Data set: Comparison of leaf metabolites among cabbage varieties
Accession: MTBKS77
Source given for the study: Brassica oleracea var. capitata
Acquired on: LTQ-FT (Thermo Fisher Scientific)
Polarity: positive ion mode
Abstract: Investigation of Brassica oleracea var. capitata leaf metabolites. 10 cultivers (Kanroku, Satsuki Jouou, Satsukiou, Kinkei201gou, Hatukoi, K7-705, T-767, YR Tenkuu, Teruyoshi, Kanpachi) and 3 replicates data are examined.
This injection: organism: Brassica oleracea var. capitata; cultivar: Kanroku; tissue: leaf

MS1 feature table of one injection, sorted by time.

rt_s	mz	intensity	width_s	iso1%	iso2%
19	235.180	2.3e5	14	-	-
19	267.951	5.2e4	20	-	-
27	609.292	8.9e4	9	-	-
30	609.269	9.6e4	26	-	-
30	309.004	6.4e4	23	-	-
30	265.954	5.9e4	12	-	-
31	376.038	9.7e4	30	-	-
33	235.180	2.3e5	19	-	-
33	265.954	5.2e4	7	-	-
54	378.036	5.4e4	16	-	-
60	810.416	9.5e5	6	81	-
60	235.180	3.0e5	24	3	-
60	376.038	1.2e5	19	-	-
60	540.612	1.1e5	6	-	-
60	378.035	1.1e5	6	12	35
60	309.004	1.0e5	6	3	102
60	265.954	8.1e4	6	-	-
60	267.951	7.9e4	8	-	-
60	1361.264	6.8e4	8	54	-
60	818.916	6.7e4	6	-	-
60	609.238	5.9e4	6	22	-
60	540.947	5.2e4	6	61	-
61	609.269	6.0e4	30	-	-
70	235.181	3.3e5	8	20	-
70	309.005	1.1e5	12	-	-
70	540.613	6.5e4	8	-	-
79	308.001	6.3e5	8	14	-
79	311.995	1.5e5	20	-	-
79	265.954	5.9e4	14	-	-
79	540.613	5.4e4	14	-	-
79	818.916	5.1e4	20	-	-
80	235.180	2.7e5	19	-	-
84	308.002	4.1e5	9	-	-
88	236.184	5.7e4	30	-	-
88	235.179	5.0e4	11	-	-
94	378.035	7.7e4	13	-	-
102	235.180	2.4e5	7	-	-
102	307.998	8.8e4	52	12	75
103	307.994	5.6e4	14	18	-
103	811.402	5.2e4	14	-	-
108	810.417	1.1e6	12	85	-
108	308.001	9.0e5	7	13	86
108	610.284	6.1e5	14	20	-
108	311.995	2.3e5	6	19	7
108	376.038	1.6e5	14	13	94
108	810.375	1.4e5	14	78	-
108	540.613	1.1e5	9	95	-
108	818.415	9.3e4	12	80	-
108	267.951	8.8e4	14	-	-
108	265.954	8.2e4	14	-	-
108	609.303	7.5e4	14	-	-
108	609.238	6.9e4	9	26	-
119	810.417	9.8e5	7	86	-
119	810.376	1.2e5	7	-	-
119	540.613	8.6e4	9	76	-
119	818.415	8.2e4	7	76	-
119	265.954	7.0e4	7	-	-
119	1361.769	6.2e4	7	24	-
119	625.277	6.1e4	7	-	-
119	236.184	5.8e4	60	-	-
140	810.918	5.7e5	8	16	-
140	235.180	2.7e5	8	-	-
140	609.257	2.3e5	8	29	5
140	810.373	1.7e5	8	85	-
140	810.399	1.5e5	8	101	-
140	307.998	1.4e5	8	-	-
140	309.995	9.8e4	8	-	-
140	307.994	9.8e4	8	-	-
140	376.038	9.1e4	10	-	-
140	309.004	9.0e4	6	-	-
140	309.991	7.7e4	8	16	45
140	235.179	7.1e4	6	-	-
140	265.954	6.3e4	8	-	-
140	267.951	6.0e4	8	-	-
147	308.000	5.2e5	8	12	14
147	265.954	5.0e4	13	-	-
147	818.414	5.0e4	18	78	-
148	810.416	5.5e5	13	38	3
148	235.180	2.5e5	18	4	-
148	311.995	1.4e5	10	-	-
148	810.374	1.2e5	8	81	-
148	810.399	1.2e5	8	108	-
148	307.998	1.1e5	8	-	-
148	309.004	7.2e4	8	6	99
148	811.921	7.0e4	11	-	-
148	307.994	6.7e4	8	19	108
148	235.179	5.2e4	10	21	-
158	311.001	5.2e4	17	-	-
173	311.995	1.0e5	14	12	-
180	378.037	5.2e4	8	-	-
184	308.002	2.5e5	10	3	32
187	810.416	7.4e5	22	89	-
187	308.000	7.2e5	7	14	11
187	235.180	2.6e5	38	23	-
187	609.258	1.9e5	23	25	4
187	311.995	1.7e5	11	17	8
187	810.399	1.6e5	7	85	-
187	810.373	1.3e5	7	89	-
187	376.038	1.2e5	16	12	78
187	611.288	1.2e5	7	-	-
187	307.998	1.1e5	7	-	-
187	311.001	1.0e5	17	-	-
187	265.954	7.7e4	23	-	-
187	818.414	7.2e4	22	85	-
187	267.951	6.7e4	17	-	-
187	540.612	5.7e4	7	102	-
187	625.276	5.4e4	14	34	-
193	376.038	7.1e4	8	-	-
193	311.001	5.1e4	10	-	-
211	376.038	8.2e4	9	15	-
211	311.001	6.0e4	5	-	-
226	235.180	2.2e5	28	-	-
226	311.995	1.2e5	15	16	-
226	376.038	8.1e4	16	14	96
226	309.004	6.7e4	13	-	-
239	609.281	3.1e6	8	28	6
239	810.417	1.4e6	8	89	-
239	309.998	1.1e6	8	6	33
239	235.181	5.1e5	6	19	-
239	1101.701	3.9e5	9	76	23
239	810.400	1.9e5	9	77	-
239	376.038	1.9e5	8	5	-
239	810.376	1.9e5	8	77	-
239	309.004	1.7e5	11	-	-
239	540.948	1.6e5	10	-	-
239	818.416	1.4e5	8	67	-
239	267.951	1.2e5	8	-	-
239	265.954	1.1e5	8	-	-
239	625.277	9.0e4	8	33	-
239	235.183	7.0e4	8	-	-
239	1118.725	5.6e4	11	86	32
239	1360.766	5.4e4	9	188	-
252	810.900	1.0e5	16	17	-
252	810.874	8.8e4	16	-	-
252	309.004	7.7e4	13	6	96
252	267.951	5.1e4	8	-	-
258	810.399	1.1e5	18	-	-
258	818.414	7.0e4	16	76	-
270	308.001	2.0e5	10	-	-
275	311.995	1.3e5	17	31	12
275	309.004	7.0e4	17	5	-
277	609.281	2.0e6	7	30	6
277	308.001	8.2e5	7	14	84
277	810.418	8.0e5	7	87	-
277	235.181	3.5e5	11	18	-
277	1101.702	2.7e5	7	68	22
277	376.038	1.4e5	9	16	85
277	810.401	1.1e5	9	71	-
277	810.376	1.0e5	7	83	-
277	818.416	8.1e4	7	77	-
277	540.613	7.7e4	10	-	-
277	265.954	7.4e4	7	-	-
277	267.951	7.3e4	7	-	-
277	625.277	6.0e4	7	21	-
278	308.002	5.8e5	11	20	1
300	235.180	2.1e5	23	-	-
307	308.001	4.1e5	10	15	-
307	376.038	7.8e4	17	-	-
307	378.035	7.0e4	13	-	-
307	311.001	6.0e4	20	-	-
307	818.415	5.0e4	15	-	-
320	311.995	1.2e5	10	-	-
320	609.270	8.5e4	14	-	-
329	810.417	9.0e5	7	83	-
329	308.001	7.2e5	7	14	82
329	376.038	1.2e5	13	-	-
329	378.035	1.0e5	7	17	30
329	818.415	8.9e4	7	62	-
329	265.954	6.8e4	7	9	91
329	540.613	6.7e4	7	62	-
329	236.184	5.9e4	25	-	-
329	609.238	5.6e4	7	-	-
329	625.277	5.1e4	7	24	-
342	308.002	1.9e5	7	17	-
354	235.180	1.9e5	15	6	-
356	309.997	3.3e5	7	17	32
356	811.420	1.5e5	18	-	-
356	810.400	8.8e4	7	92	-
356	810.373	8.3e4	7	92	-
356	307.998	7.9e4	7	-	-
356	307.994	5.4e4	7	12	109
356	811.922	5.0e4	20	-	-
363	309.997	2.1e5	8	-	-
368	1101.701	3.2e5	7	64	-
368	380.032	1.2e5	13	-	-
368	609.271	1.0e5	8	-	-
368	236.184	1.0e5	10	-	-
368	611.288	8.7e4	26	-	-
368	540.613	8.2e4	8	84	-
368	379.038	5.4e4	12	-	-
377	427.095	5.4e4	7	-	-
379	235.181	8.6e4	16	-	-
380	381.078	1.6e5	9	-	-
382	519.177	1.0e5	8	-	-
382	489.191	5.0e4	6	-	-
383	458.185	1.3e5	5	-	-
383	494.153	1.3e5	20	24	-
385	276.119	3.5e5	11	10	-
385	618.235	3.0e5	8	18	-
385	723.195	1.8e5	15	29	-
385	685.239	1.3e5	11	-	-
385	276.117	8.1e4	11	-	-
385	459.190	7.1e4	5	-	-
385	1065.311	5.3e4	12	53	-
386	1044.382	1.4e5	12	40	18
386	1386.496	5.1e4	11	64	-
388	702.266	3.5e5	14	24	5
388	490.176	3.4e5	11	13	-
388	503.208	8.6e4	9	-	-
388	490.161	5.7e4	9	-	-
391	360.150	6.3e5	18	14	-
391	360.146	9.0e4	18	21	-
391	360.141	8.6e4	17	11	-
391	489.192	7.9e4	15	-	-
391	264.066	5.2e4	7	-	-
392	504.192	6.4e5	10	23	-
392	264.071	3.1e5	14	14	-
392	381.079	2.9e5	20	-	-
392	623.214	1.2e5	10	-	-
392	846.309	8.3e4	5	30	-
392	606.187	6.9e4	9	-	-
392	264.069	6.0e4	12	-	-
394	378.035	2.6e5	31	14	4
394	335.064	1.1e5	6	-	-
394	677.180	1.0e5	8	-	-
394	644.143	5.7e4	8	-	-
400	522.202	8.7e4	8	-	-
405	263.016	9.0e4	14	-	-
405	377.041	5.1e4	26	-	-
408	380.032	8.3e4	30	-	-
413	424.040	5.1e5	7	-	-
414	541.118	9.0e5	6	-	-
414	658.197	5.1e5	6	-	-
414	159.111	1.2e5	6	-	-
414	159.112	1.2e5	6	-	-
414	541.111	1.2e5	6	-	-
416	308.091	5.9e5	8	-	-
416	308.088	1.4e5	8	-	-
416	249.125	1.2e5	6	-	-
416	308.085	1.1e5	9	-	-
416	342.139	9.5e4	8	-	-
424	377.041	6.2e4	141	-	-
445	380.032	9.0e4	340	19	15
451	235.181	1.6e5	13	-	-
454	376.029	5.2e4	177	-	-
456	266.232	5.0e4	42	-	-
458	235.179	5.0e4	212	-	-
462	379.038	5.5e4	88	-	-
491	210.061	5.7e4	27	-	-
496	210.061	5.1e4	12	-	-
542	235.180	1.5e5	119	-	-
602	308.091	6.7e5	8	15	-
602	308.088	1.7e5	8	-	-
602	308.084	1.2e5	8	-	-
604	1118.721	9.2e4	290	-	-
613	210.061	1.7e5	15	7	-
613	409.019	1.1e5	15	-	-
613	438.980	5.6e4	15	-	-
615	402.087	8.9e4	11	-	-
615	437.972	6.4e4	11	-	-
649	377.041	5.4e4	104	-	-
651	259.092	5.9e4	13	-	-
684	235.180	1.4e5	95	-	-
684	1119.724	6.0e4	287	-	-
695	235.180	1.4e5	26	-	-
706	173.129	1.4e5	9	-	-
721	173.128	2.3e5	13	19	-
721	173.126	5.4e4	8	-	-
723	132.101	5.8e4	13	-	-
724	173.129	8.1e4	16	-	-
724	380.300	5.3e4	11	-	-
726	173.128	5.9e5	10	7	-
726	173.126	1.3e5	10	-	-
728	132.102	6.0e4	13	-	-
729	263.142	3.9e5	14	11	-
729	263.140	8.5e4	13	-	-
729	263.138	7.5e4	11	-	-
734	313.121	2.4e5	6	-	-
734	182.081	1.8e5	6	-	-
734	223.108	1.4e5	8	-	-
734	313.119	6.7e4	8	-	-
735	235.180	1.6e5	26	25	-
751	173.126	1.0e5	5	-	-
753	173.128	4.9e5	5	10	-
753	173.127	7.9e4	11	-	-
755	173.128	4.1e5	14	9	-
774	235.180	1.7e5	36	-	-
776	342.140	6.3e4	6	-	-
780	798.288	6.1e4	8	-	-
802	235.180	1.8e5	48	-	-
804	469.353	5.7e4	119	-	-
824	325.139	2.1e5	9	8	-
853	489.160	5.6e4	9	20	-
869	506.186	9.3e4	10	22	-
869	428.191	6.2e4	10	-	-
871	412.196	4.7e5	7	15	-
871	412.192	8.5e4	7	-	-
871	412.185	6.5e4	7	15	-
878	166.084	8.5e4	13	-	-
880	166.086	6.1e5	8	5	-
880	166.084	1.2e5	10	-	-
882	207.113	8.6e5	10	13	-
882	166.086	5.5e5	10	5	-
882	207.110	1.5e5	10	13	-
882	1266.772	5.8e4	10	62	-
882	609.270	5.6e4	317	-	-
884	166.086	4.1e5	7	-	-
886	207.113	3.0e5	11	-	-
889	471.103	1.4e5	10	-	-
899	235.180	2.2e5	79	-	-
905	442.207	4.0e5	12	29	-
905	442.201	5.7e4	10	37	-
905	442.194	5.6e4	12	29	-
908	220.118	5.5e4	8	-	-
915	354.078	1.8e5	9	13	10
929	472.217	8.7e4	11	20	-
933	236.184	5.1e4	56	-	-
982	379.038	5.7e4	246	-	-
989	448.193	1.2e5	8	-	-
994	380.032	1.2e5	284	19	-
994	376.029	6.0e4	288	-	-
998	355.102	7.4e5	12	19	2
998	355.099	1.4e5	14	17	12
998	726.224	1.1e5	10	30	-
998	355.094	1.1e5	12	17	-
998	372.128	6.6e4	10	17	-
999	235.180	2.5e5	130	3	-
1019	1123.677	5.1e4	25	72	25
1026	205.097	8.7e5	9	10	-
1026	246.124	4.0e5	9	14	-
1026	205.094	1.7e5	9	9	-
1026	246.122	1.0e5	9	16	-
1026	246.119	6.0e4	9	26	-
1028	857.248	3.6e5	7	41	-
1028	205.096	2.3e5	9	7	-
1028	857.201	6.7e4	7	-	-
1028	857.229	5.3e4	7	-	-
1029	653.158	4.9e5	12	28	7
1029	670.184	2.0e5	9	29	-
1029	653.130	6.2e4	12	24	-
1031	449.067	9.1e4	6	-	-
1033	466.095	7.0e5	12	16	9
1033	369.111	5.7e5	11	16	-
1033	483.121	2.0e5	14	21	12
1033	817.173	1.9e5	11	30	-
1033	369.108	1.1e5	12	29	-
1033	369.102	9.8e4	11	15	-
1033	931.182	9.5e4	11	33	-
1033	914.156	9.2e4	11	40	-
1033	834.199	7.5e4	9	-	-
1038	236.184	5.5e4	115	-	-
1053	566.207	1.8e5	10	30	-
1059	235.180	2.6e5	32	-	-
1059	380.032	1.2e5	95	19	-
1059	702.296	6.6e4	7	-	-
1062	290.150	8.2e4	8	-	-
1062	1123.677	5.0e4	81	-	-
1084	235.180	2.5e5	10	-	-
1093	386.050	1.4e5	10	-	-
1100	339.107	3.0e5	12	23	-
1100	339.104	6.3e4	10	-	-
1102	378.035	4.0e5	702	-	-
1102	355.102	1.2e5	10	17	-
1106	441.099	6.7e4	11	-	-
1110	318.156	1.9e6	8	2	2
1110	319.159	3.7e5	8	8	-
1110	318.153	3.4e5	8	22	9
1110	318.149	3.2e5	8	26	-
1110	235.180	2.9e5	71	23	-
1110	377.041	8.2e4	352	-	-
1110	379.038	6.5e4	87	-	-
1113	373.113	7.1e4	9	-	-
1116	700.281	9.1e4	8	-	-
1119	399.121	4.0e5	12	35	-
1119	400.124	6.6e4	8	-	-
1121	513.132	8.9e4	12	-	-
1123	399.122	7.4e5	8	19	4
1123	496.105	6.1e5	12	18	13
1123	877.194	1.5e5	8	46	-
1123	479.079	1.2e5	12	17	-
1123	974.177	9.0e4	8	38	-
1123	1087.352	5.3e4	10	59	-
1123	991.203	5.0e4	8	36	-
1125	377.041	7.6e4	83	-	-
1133	470.105	6.5e4	10	-	-
1136	457.127	1.2e5	12	-	-
1138	613.125	1.0e5	12	-	-
1138	387.128	5.5e4	9	-	-
1146	633.202	2.9e5	11	28	-
1146	332.171	1.7e5	9	-	-
1146	874.297	1.2e5	9	45	-
1151	663.213	1.1e5	9	-	-
1151	476.227	7.7e4	9	-	-
1151	904.308	5.8e4	9	-	-
1153	432.280	5.5e4	6	-	-
1161	310.165	2.7e5	10	17	-
1161	404.155	1.3e5	10	19	-
1161	236.184	6.1e4	34	-	-
1162	556.105	4.0e5	8	20	-
1165	387.200	7.6e4	7	-	-
